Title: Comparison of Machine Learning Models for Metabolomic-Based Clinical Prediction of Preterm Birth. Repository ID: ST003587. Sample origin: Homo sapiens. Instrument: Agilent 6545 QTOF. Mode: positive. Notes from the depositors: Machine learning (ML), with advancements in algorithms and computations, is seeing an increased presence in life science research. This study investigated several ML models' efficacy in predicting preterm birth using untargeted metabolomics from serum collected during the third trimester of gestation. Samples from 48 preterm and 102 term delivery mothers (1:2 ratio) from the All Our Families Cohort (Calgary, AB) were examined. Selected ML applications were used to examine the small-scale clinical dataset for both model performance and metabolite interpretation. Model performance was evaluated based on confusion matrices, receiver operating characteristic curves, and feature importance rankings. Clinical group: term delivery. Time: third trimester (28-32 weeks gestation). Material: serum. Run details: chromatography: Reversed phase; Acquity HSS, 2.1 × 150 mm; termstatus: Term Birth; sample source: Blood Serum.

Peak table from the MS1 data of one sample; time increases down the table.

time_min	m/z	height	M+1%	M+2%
10.65	199.094	2.2e3	30	-
10.65	300.091	4.7e2	-	-
10.66	296.153	9.2e2	32	-
10.66	444.308	6.3e2	-	-
10.68	100.956	4.6e2	-	-
10.69	283.224	7.0e2	-	-
10.70	693.474	1.3e3	35	-
10.70	107.966	4.4e2	-	-
10.72	570.365	1.3e3	62	-
10.72	567.887	7.1e2	-	-
10.73	451.316	4.8e2	-	-
10.74	371.276	8.2e2	-	-
10.75	453.292	1.9e3	59	-
10.75	327.250	8.1e2	-	-
10.76	450.814	9.4e2	-	-
10.76	397.197	6.6e2	-	-
10.78	568.389	4.9e2	-	-
10.79	367.187	1.0e3	-	-
10.79	548.352	1.5e3	-	-
10.79	335.124	1.2e3	-	-
10.80	281.172	2.4e3	15	-
10.82	567.349	6.1e2	-	-
10.82	665.426	4.1e2	-	-
10.83	545.875	7.5e2	-	-
10.83	124.964	7.0e2	-	-
10.87	546.376	5.1e2	-	-
10.87	438.287	8.4e2	-	-
10.88	649.448	8.4e2	30	-
10.88	224.164	4.1e2	-	-
10.89	402.263	4.9e2	-	-
10.89	551.329	4.8e2	67	-
10.89	839.568	4.6e2	-	-
10.90	314.305	9.4e2	-	-
10.90	438.789	6.0e2	-	-
10.90	643.412	5.5e2	-	-
10.90	431.279	1.3e3	46	-
10.90	269.247	7.8e2	-	-
10.90	341.153	5.0e2	-	-
10.90	92.503	4.4e2	-	-
10.91	548.853	1.0e3	42	-
10.91	495.292	9.5e2	-	-
10.91	339.157	8.6e2	-	-
10.91	465.245	5.7e2	-	-
10.93	311.146	4.6e2	-	-
10.93	149.024	2.3e3	-	-
10.93	279.159	2.1e3	24	-
10.93	324.216	1.9e3	24	-
10.93	526.840	1.2e3	42	-
10.93	579.291	1.1e3	32	-
10.93	327.251	5.8e2	-	-
10.94	523.861	8.0e2	61	-
10.94	428.801	5.0e2	-	-
10.94	529.317	6.5e2	-	-
10.95	507.302	5.9e2	71	-
10.96	411.093	5.4e2	-	-
10.97	526.339	1.5e3	-	-
10.97	621.399	6.4e2	-	-
10.99	482.812	4.1e2	-	-
11.00	505.328	4.0e2	-	-
11.00	354.262	5.5e2	-	-
11.00	621.901	4.1e2	-	-
11.01	485.291	5.8e2	-	-
11.02	504.827	8.5e2	-	-
11.02	463.276	4.8e2	-	-
11.03	355.245	4.8e2	-	-
11.04	409.265	9.9e2	37	-
11.06	795.542	5.3e2	-	-
11.06	501.848	7.1e2	-	-
11.08	327.229	2.0e3	22	-
11.08	605.422	4.5e2	-	-
11.09	504.326	1.5e3	-	-
11.09	599.887	4.7e2	-	-
11.10	340.393	6.5e2	-	-
11.10	502.349	4.6e2	-	-
11.11	139.987	4.3e2	-	-
11.11	596.908	4.2e2	-	-
11.12	283.224	2.6e3	16	-
11.12	599.386	7.1e2	-	-
11.12	201.976	4.5e2	-	-
11.13	327.250	5.2e2	-	-
11.15	581.364	4.1e2	-	-
11.18	479.835	5.9e2	-	-
11.19	482.314	1.3e3	50	-
11.20	361.177	2.3e3	26	-
11.21	577.875	4.9e2	-	-
11.22	99.969	4.2e2	-	-
11.23	574.895	4.7e2	-	-
11.24	751.515	5.1e2	-	-
11.26	577.373	7.6e2	-	-
11.27	349.177	1.8e3	20	-
11.28	391.186	1.3e3	21	-
11.28	551.353	4.5e2	-	-
11.30	211.112	7.0e2	-	-
11.30	190.599	4.6e2	-	-
11.30	385.168	7.1e2	-	-
11.31	439.188	1.5e3	27	36
11.31	507.328	6.3e2	-	-
11.31	463.302	5.9e2	-	-
11.31	509.307	4.5e2	-	-
11.32	555.360	8.0e2	-	-
11.33	460.300	9.1e2	-	-
11.33	457.822	5.0e2	-	-
11.33	555.862	4.8e2	-	-
11.34	321.239	4.6e2	-	-
11.34	362.180	4.3e2	-	-
11.35	419.276	5.8e2	-	-
11.35	375.249	5.4e2	-	-
11.35	460.801	4.9e2	-	-
11.37	467.308	7.1e2	52	-
11.37	552.882	4.1e2	62	-
11.38	707.490	4.0e2	-	-
11.41	361.177	1.8e3	-	-
11.43	313.213	5.1e2	-	-
11.44	533.347	5.4e2	-	-
11.45	100.112	9.8e2	-	-
11.45	99.969	4.1e2	-	-
11.46	305.246	4.2e2	-	-
11.46	327.228	1.7e3	22	-
11.46	479.260	8.8e2	-	-
11.47	723.427	1.2e3	38	-
11.47	561.397	4.0e2	-	-
11.48	321.239	7.8e2	-	-
11.49	100.076	4.1e2	-	-
11.49	303.231	5.7e2	-	-
11.51	325.213	7.9e2	-	-
11.53	233.190	4.5e2	-	-
11.54	438.287	4.6e2	-	-
11.58	511.334	5.5e2	-	-
11.58	369.427	1.4e3	-	-
11.62	512.503	1.8e3	35	-
11.68	376.317	5.6e2	-	-
11.69	311.218	6.1e2	-	-
11.71	101.071	4.7e2	-	-
11.75	297.240	2.3e3	16	-
11.75	327.228	4.2e2	-	-
11.77	341.265	9.1e2	-	-
11.77	489.321	4.6e2	-	-
11.77	199.169	7.1e2	-	-
11.77	332.279	6.6e2	-	-
11.77	111.117	5.8e2	-	-
11.82	496.329	6.3e2	62	-
11.85	305.245	4.3e2	-	-
11.91	566.621	4.9e2	-	-
11.93	473.286	4.6e2	-	-
11.93	335.150	4.4e2	-	-
11.94	466.534	1.1e3	-	-
11.98	355.281	1.0e3	-	-
12.00	311.255	1.8e3	-	-
12.01	564.606	9.1e2	-	-
12.01	541.537	8.2e2	-	-
12.01	350.304	4.7e2	-	-
12.02	305.246	4.5e2	-	-
12.02	327.229	9.4e2	-	-
12.02	489.354	8.5e2	30	-
12.02	509.380	4.4e2	-	-
12.03	540.534	2.6e3	-	-
12.03	460.362	1.2e3	31	-
12.04	459.269	1.6e3	-	-
12.04	226.952	9.9e2	-	-
12.04	90.976	7.9e2	-	-
12.04	326.162	5.2e2	-	-
12.04	533.380	4.2e2	-	-
12.05	140.068	6.7e2	-	-
12.06	485.111	5.6e2	-	-
12.07	507.292	4.5e2	-	-
12.14	103.955	2.0e3	-	-
12.14	123.092	1.5e3	-	-
12.16	105.953	9.3e2	-	-
12.17	101.071	4.1e2	-	-
12.20	385.167	7.6e2	-	-
12.20	333.276	5.2e2	-	-
12.21	441.204	5.9e2	-	-
12.22	111.020	6.1e2	-	-
12.23	314.269	1.6e3	-	-
12.24	311.147	4.8e2	-	-
12.25	134.118	1.1e3	-	-
12.25	352.177	8.7e2	-	-
12.28	124.087	1.1e3	-	-
12.28	162.905	7.0e2	-	-
12.30	520.580	5.6e2	-	-
12.31	525.349	4.9e2	-	-
12.31	254.247	4.1e2	-	-
12.32	115.964	6.7e2	-	-
12.36	305.247	7.7e2	-	-
12.36	460.268	7.5e2	-	-
12.36	349.210	4.5e2	-	-
12.36	429.154	4.4e2	-	-
12.36	101.964	5.2e2	-	-
12.37	508.581	5.6e2	-	-
12.38	145.955	1.2e3	-	-
12.38	381.203	6.1e2	-	-
12.39	130.159	4.5e2	-	-
12.39	164.902	4.1e2	-	-
12.39	383.200	4.3e2	-	-
12.40	576.331	4.1e2	-	-
12.41	98.962	2.7e3	-	-
12.41	114.956	5.6e2	-	-
12.42	99.969	1.4e3	-	-
12.42	85.941	5.9e2	-	-
12.42	282.278	4.2e2	-	-
12.42	284.910	7.3e2	-	-
12.43	186.981	2.2e3	-	-
12.43	139.987	1.1e3	-	-
12.43	100.956	1.1e3	-	-
12.43	203.931	5.7e2	-	-
12.43	142.991	4.1e2	-	-
12.44	143.959	2.9e3	-	-
12.44	126.967	7.0e2	-	-
12.45	140.995	1.1e3	-	-
12.45	568.565	6.3e2	-	-
12.45	180.138	4.8e2	-	-
12.46	682.362	1.5e3	35	-
12.47	659.286	1.4e3	29	-
12.47	463.338	5.1e2	-	-
12.47	376.318	5.0e2	-	-
12.47	90.976	4.7e2	-	-
12.48	405.154	1.2e3	-	-
12.48	513.353	4.2e2	-	-
12.48	303.154	4.1e2	-	-
12.49	535.395	9.4e2	35	-
12.49	140.068	7.9e2	-	-
12.50	489.354	6.0e2	-	-
12.50	341.159	5.7e2	-	-
12.51	509.380	6.0e2	-	-
12.51	524.603	5.8e2	-	-
12.53	381.203	6.9e2	-	-
12.53	224.164	6.0e2	-	-
12.53	453.346	4.8e2	-	-
12.58	142.991	4.1e2	-	-
12.62	535.395	4.8e2	-	-
12.62	350.212	1.1e3	-	-
12.62	548.612	6.2e2	-	-
12.64	243.884	8.8e2	-	-
12.65	376.318	5.1e2	-	-
12.66	247.166	4.3e2	-	-
12.67	405.308	1.1e3	-	-
12.67	536.612	5.1e2	-	-
12.67	428.383	4.6e2	-	-
12.73	363.181	8.6e2	-	-
12.79	431.384	5.0e2	-	-
12.84	552.634	7.7e2	-	-
12.87	414.326	5.0e2	-	-
12.89	491.370	1.7e3	30	-
12.89	469.388	8.5e2	-	-
12.89	513.351	7.3e2	-	-
12.89	514.445	4.7e2	-	-
12.90	521.418	4.7e2	-	-
12.93	431.383	1.1e3	-	-
12.95	561.412	2.7e3	29	-
12.96	408.307	2.7e3	26	-
12.96	397.215	9.4e2	-	-
12.96	537.412	4.0e2	-	-
12.96	158.964	1.2e3	-	-
12.96	294.938	6.1e2	-	-
12.96	140.068	6.0e2	-	-
12.97	90.976	8.9e2	-	-
12.97	583.393	6.8e2	-	-
12.97	489.354	5.5e2	-	-
12.97	250.178	4.7e2	-	-
12.97	226.952	2.6e3	-	-
12.97	607.391	1.0e3	32	-
12.97	586.502	9.4e2	44	-
12.97	437.192	5.9e2	-	-
12.97	266.172	5.3e2	-	-
12.98	395.219	2.7e3	20	-
12.98	243.941	9.4e2	-	-
12.98	515.369	4.8e2	-	-
13.06	430.912	5.4e2	-	-
13.07	243.884	4.6e2	-	-
13.07	115.964	4.1e2	-	-
13.08	708.510	5.0e2	-	-
13.10	514.445	4.9e2	-	-
13.10	406.328	1.2e3	33	-
13.11	164.902	4.5e2	-	-
13.11	216.923	6.1e2	-	-
13.11	407.169	4.4e2	-	-
13.12	380.209	2.8e3	22	34
13.12	491.370	1.3e3	40	-
13.12	107.966	6.4e2	-	-
13.12	140.068	5.3e2	-	-
13.12	266.174	4.2e2	-	-
13.12	535.396	5.4e2	-	-
13.13	585.409	1.2e3	28	-
13.13	339.182	8.4e2	-	-
13.13	586.503	6.4e2	-	-
13.16	205.927	4.2e2	-	-
13.21	254.247	4.1e2	-	-
13.21	247.166	4.1e2	-	-
13.41	563.426	4.9e2	-	-
13.80	494.565	5.2e2	-	-
13.81	365.135	1.0e3	-	-
13.84	130.159	4.6e2	-	-
13.85	103.955	1.8e3	-	-
14.02	523.599	5.0e2	-	-
14.06	617.474	5.8e2	-	-
14.07	519.400	7.8e2	-	-
14.08	708.509	4.4e2	-	-
14.11	522.596	1.1e3	-	-
14.39	436.341	5.5e2	-	-
14.40	413.266	1.9e3	21	-
14.41	125.972	4.4e2	-	-
14.47	393.296	1.3e3	25	-
14.56	585.269	1.2e3	31	-
14.67	274.273	4.4e2	-	-
14.71	113.947	6.3e2	-	-
14.71	74.938	4.0e2	-	-
14.72	126.967	2.3e3	-	-
14.73	185.989	1.1e3	-	-
14.73	188.978	9.9e2	-	-
14.73	128.963	1.0e3	-	-
14.73	116.951	1.0e3	-	-
14.73	102.954	6.1e2	-	-
14.74	92.503	9.9e2	-	-
14.74	92.006	7.4e2	-	-
14.74	125.972	6.7e2	-	-
14.74	115.964	2.7e3	-	-
14.74	124.964	1.8e3	-	-
14.74	142.991	1.4e3	-	-
14.74	138.980	7.9e2	-	-
14.75	135.926	7.8e2	-	-
14.75	75.945	6.1e2	-	-
14.75	57.934	5.6e2	-	-
14.75	116.972	5.2e2	-	-
14.75	203.972	2.1e3	-	-
14.75	91.008	1.3e3	-	-
14.75	84.946	1.3e3	-	-
14.75	174.956	8.6e2	-	-
14.75	78.999	8.2e2	-	-
14.75	86.941	5.1e2	-	-
14.75	71.990	4.8e2	-	-
14.76	101.964	1.7e3	-	-
14.76	141.983	1.4e3	-	-
14.76	111.020	1.2e3	-	-
14.76	176.953	5.3e2	-	-
14.76	112.018	4.4e2	-	-
14.76	85.941	2.3e3	-	-
14.76	133.930	1.1e3	-	-
14.77	114.956	2.9e3	-	-
14.77	117.959	1.0e3	-	-
14.78	245.880	2.0e3	-	-
14.78	160.949	1.2e3	-	-
14.78	87.936	1.0e3	-	-
14.78	162.945	5.0e2	-	-
14.78	252.972	5.6e2	-	-
14.79	286.906	1.4e3	-	-
14.81	281.247	8.5e2	-	-
14.84	317.268	4.7e2	-	-
14.89	619.489	8.0e2	38	-
14.94	653.427	7.4e2	-	-
14.97	423.250	4.8e2	-	-
15.50	943.987	4.1e2	-	-
15.53	338.341	8.5e2	-	-
15.81	959.962	4.2e2	-	-
